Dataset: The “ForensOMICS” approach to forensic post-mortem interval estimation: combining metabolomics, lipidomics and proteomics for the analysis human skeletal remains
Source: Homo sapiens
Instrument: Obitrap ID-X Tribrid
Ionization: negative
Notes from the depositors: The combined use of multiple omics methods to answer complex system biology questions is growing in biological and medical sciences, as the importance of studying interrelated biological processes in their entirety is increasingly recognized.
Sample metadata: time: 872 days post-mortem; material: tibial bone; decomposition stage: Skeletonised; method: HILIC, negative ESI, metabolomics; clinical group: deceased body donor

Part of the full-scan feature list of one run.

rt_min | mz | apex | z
2.83 | 837.393 | 1.2e5 | -
2.83 | 513.413 | 1.1e5 | -
2.83 | 476.156 | 1.1e5 | -
2.83 | 744.462 | 1.1e5 | -
2.83 | 1154.882 | 1.0e5 | -
2.83 | 1001.798 | 7.9e4 | -
2.83 | 466.388 | 7.4e4 | -
2.83 | 421.298 | 7.1e4 | -
2.83 | 442.164 | 6.6e4 | -
2.83 | 479.158 | 6.4e4 | -
2.83 | 632.419 | 6.4e4 | -
2.83 | 849.643 | 5.9e4 | -
2.83 | 480.403 | 5.8e4 | -
2.83 | 396.205 | 5.0e4 | -
2.84 | 580.421 | 1.8e5 | -
2.84 | 353.162 | 1.5e5 | -
2.84 | 468.895 | 5.6e4 | -
2.84 | 546.422 | 4.9e4 | -
2.85 | 380.271 | 1.6e5 | -
2.85 | 559.469 | 1.4e5 | -
2.85 | 451.308 | 1.4e5 | 1
2.85 | 440.282 | 9.7e4 | -
2.85 | 638.501 | 9.0e4 | -
2.85 | 693.543 | 8.5e4 | -
2.85 | 701.592 | 8.3e4 | -
2.85 | 521.344 | 8.0e4 | -
2.85 | 379.351 | 7.3e4 | -
2.85 | 424.304 | 6.8e4 | -
2.85 | 375.208 | 5.9e4 | -
2.85 | 601.466 | 4.8e4 | -
2.86 | 442.352 | 1.3e5 | -
2.86 | 770.410 | 1.2e5 | -
2.86 | 385.189 | 8.8e4 | -
2.86 | 375.256 | 8.7e4 | -
2.87 | 503.339 | 2.8e5 | 1
2.87 | 679.513 | 1.1e5 | -
2.87 | 631.417 | 1.0e5 | -
2.87 | 632.486 | 1.0e5 | -
2.87 | 685.460 | 9.1e4 | -
2.87 | 579.545 | 8.7e4 | -
2.87 | 931.396 | 8.4e4 | -
2.87 | 391.206 | 8.4e4 | -
2.88 | 621.507 | 1.1e5 | -
2.88 | 683.153 | 1.1e5 | -
2.88 | 497.382 | 1.1e5 | -
2.88 | 475.155 | 9.1e4 | -
2.88 | 620.410 | 8.8e4 | -
2.88 | 459.195 | 8.4e4 | -
2.88 | 588.895 | 7.8e4 | -
2.88 | 383.351 | 7.1e4 | -
2.89 | 451.341 | 2.7e5 | 1
2.89 | 636.445 | 2.6e5 | 1
2.89 | 519.403 | 2.4e5 | -
2.89 | 728.611 | 1.8e5 | -
2.89 | 397.305 | 1.7e5 | -
2.89 | 414.320 | 1.6e5 | -
2.89 | 896.700 | 1.5e5 | -
2.89 | 391.320 | 1.4e5 | -
2.89 | 411.232 | 1.2e5 | -
2.89 | 621.434 | 1.2e5 | -
2.89 | 570.337 | 1.1e5 | -
2.89 | 686.563 | 9.9e4 | -
2.89 | 474.156 | 9.7e4 | -
2.89 | 758.500 | 9.6e4 | -
2.89 | 461.310 | 8.5e4 | -
2.89 | 722.422 | 7.6e4 | -
2.89 | 471.156 | 7.4e4 | -
2.89 | 553.409 | 6.8e4 | -
2.89 | 423.287 | 6.5e4 | -
2.89 | 453.320 | 6.4e4 | -
2.89 | 919.403 | 5.1e4 | -
2.90 | 406.269 | 2.8e5 | -
2.90 | 378.916 | 2.5e5 | -
2.90 | 863.408 | 2.1e5 | 1
2.90 | 357.278 | 2.1e5 | -
2.90 | 520.908 | 1.7e5 | -
2.90 | 547.179 | 1.5e5 | -
2.90 | 446.904 | 1.5e5 | -
2.90 | 789.406 | 1.5e5 | -
2.90 | 397.087 | 1.4e5 | -
2.90 | 485.209 | 1.3e5 | -
2.90 | 437.337 | 1.3e5 | -
2.90 | 429.177 | 1.3e5 | -
2.90 | 745.446 | 1.2e5 | -
2.90 | 495.366 | 1.1e5 | 1
2.90 | 764.573 | 1.1e5 | -
2.90 | 456.250 | 1.1e5 | -
2.90 | 395.227 | 9.9e4 | -
2.90 | 751.570 | 9.7e4 | -
2.90 | 695.469 | 9.2e4 | -
2.90 | 553.197 | 7.7e4 | -
2.90 | 528.290 | 7.4e4 | -
2.90 | 672.518 | 7.2e4 | -
2.90 | 699.442 | 6.9e4 | -
2.90 | 695.403 | 5.9e4 | -
2.90 | 751.142 | 5.7e4 | -
2.91 | 653.469 | 1.5e5 | -
2.91 | 877.765 | 1.0e5 | -
2.91 | 359.261 | 9.1e4 | -
2.91 | 963.684 | 8.9e4 | -
2.91 | 495.293 | 8.8e4 | -
2.91 | 418.225 | 7.6e4 | -
2.91 | 621.183 | 7.1e4 | -
2.91 | 491.318 | 6.2e4 | -
2.92 | 895.697 | 2.0e5 | -
2.92 | 479.192 | 1.7e5 | -
2.92 | 429.357 | 1.6e5 | -
2.92 | 455.347 | 1.5e5 | -
2.92 | 689.170 | 9.5e4 | -
2.93 | 509.328 | 2.4e5 | 1
2.93 | 606.544 | 1.8e5 | -
2.93 | 721.418 | 1.5e5 | -
2.93 | 608.422 | 1.4e5 | -
2.93 | 615.166 | 1.3e5 | -
2.93 | 588.461 | 1.2e5 | -
2.93 | 524.438 | 1.1e5 | -
2.93 | 901.674 | 1.1e5 | 1
2.93 | 715.440 | 8.2e4 | -
2.93 | 851.414 | 7.7e4 | -
2.93 | 621.471 | 5.9e4 | -
2.93 | 702.458 | 5.7e4 | -
2.93 | 591.631 | 5.1e4 | -
2.93 | 482.347 | 5.1e4 | -
2.94 | 584.430 | 1.5e5 | -
2.94 | 871.753 | 1.0e5 | 1
2.94 | 665.428 | 1.0e5 | -
2.94 | 740.543 | 9.5e4 | -
2.94 | 597.450 | 8.5e4 | -
2.94 | 690.492 | 6.6e4 | -
2.94 | 379.319 | 5.2e4 | -
2.95 | 1181.908 | 1.7e5 | 1
2.95 | 675.405 | 1.1e5 | -
2.95 | 379.223 | 9.8e4 | -
2.95 | 561.488 | 7.8e4 | -
2.95 | 673.465 | 7.5e4 | -
2.95 | 471.367 | 5.9e4 | -
2.96 | 691.534 | 2.5e5 | -
2.96 | 494.292 | 2.5e5 | -
2.96 | 441.356 | 2.5e5 | -
2.96 | 523.434 | 2.3e5 | -
2.96 | 496.407 | 2.3e5 | -
2.96 | 455.248 | 2.2e5 | -
2.96 | 506.420 | 2.2e5 | -
2.96 | 605.477 | 2.2e5 | -
2.96 | 647.451 | 2.1e5 | 1
2.96 | 651.481 | 1.9e5 | -
2.96 | 446.326 | 1.7e5 | -
2.96 | 921.705 | 1.7e5 | -
2.96 | 605.403 | 1.5e5 | -
2.96 | 479.318 | 1.5e5 | -
2.96 | 641.437 | 1.4e5 | 1
2.96 | 646.425 | 1.4e5 | -
2.96 | 685.560 | 1.3e5 | -
2.96 | 683.448 | 1.3e5 | -
2.96 | 706.560 | 1.2e5 | -
2.96 | 626.497 | 1.1e5 | -
2.96 | 466.388 | 1.1e5 | -
2.96 | 851.658 | 8.9e4 | -
2.96 | 425.362 | 8.5e4 | -
2.96 | 358.282 | 8.0e4 | -
2.96 | 885.676 | 7.8e4 | -
2.96 | 701.456 | 7.8e4 | -
2.96 | 449.159 | 7.5e4 | -
2.96 | 723.519 | 7.4e4 | -
2.96 | 523.399 | 7.4e4 | -
2.96 | 780.561 | 7.3e4 | -
2.96 | 494.419 | 6.3e4 | -
2.96 | 401.148 | 5.9e4 | -
2.96 | 421.297 | 5.7e4 | -
2.96 | 709.424 | 5.6e4 | -
2.97 | 602.440 | 2.8e5 | 1
2.97 | 659.485 | 2.8e5 | -
2.97 | 493.388 | 2.8e5 | -
2.97 | 590.279 | 2.7e5 | 1
2.97 | 877.673 | 2.6e5 | -
2.97 | 702.423 | 2.5e5 | -
2.97 | 692.541 | 2.1e5 | -
2.97 | 1179.894 | 2.1e5 | 1
2.97 | 581.459 | 2.1e5 | -
2.97 | 906.711 | 1.8e5 | -
2.97 | 400.320 | 1.5e5 | -
2.97 | 869.682 | 1.4e5 | 1
2.97 | 634.503 | 1.3e5 | -
2.97 | 653.498 | 1.2e5 | -
2.97 | 656.157 | 1.2e5 | -
2.97 | 871.698 | 1.2e5 | -
2.97 | 585.434 | 8.4e4 | -
2.97 | 1173.912 | 7.6e4 | -
2.97 | 646.502 | 7.3e4 | -
2.97 | 1161.937 | 6.9e4 | -
2.97 | 375.208 | 6.6e4 | -
2.97 | 607.548 | 5.1e4 | -
2.98 | 517.387 | 7.6e4 | -
2.98 | 468.180 | 6.6e4 | -
2.98 | 716.507 | 5.6e4 | -
2.99 | 479.372 | 2.3e5 | 1
2.99 | 1105.881 | 1.9e5 | 1
2.99 | 1175.930 | 1.8e5 | 1
2.99 | 527.288 | 1.6e5 | 1
2.99 | 637.522 | 1.5e5 | -
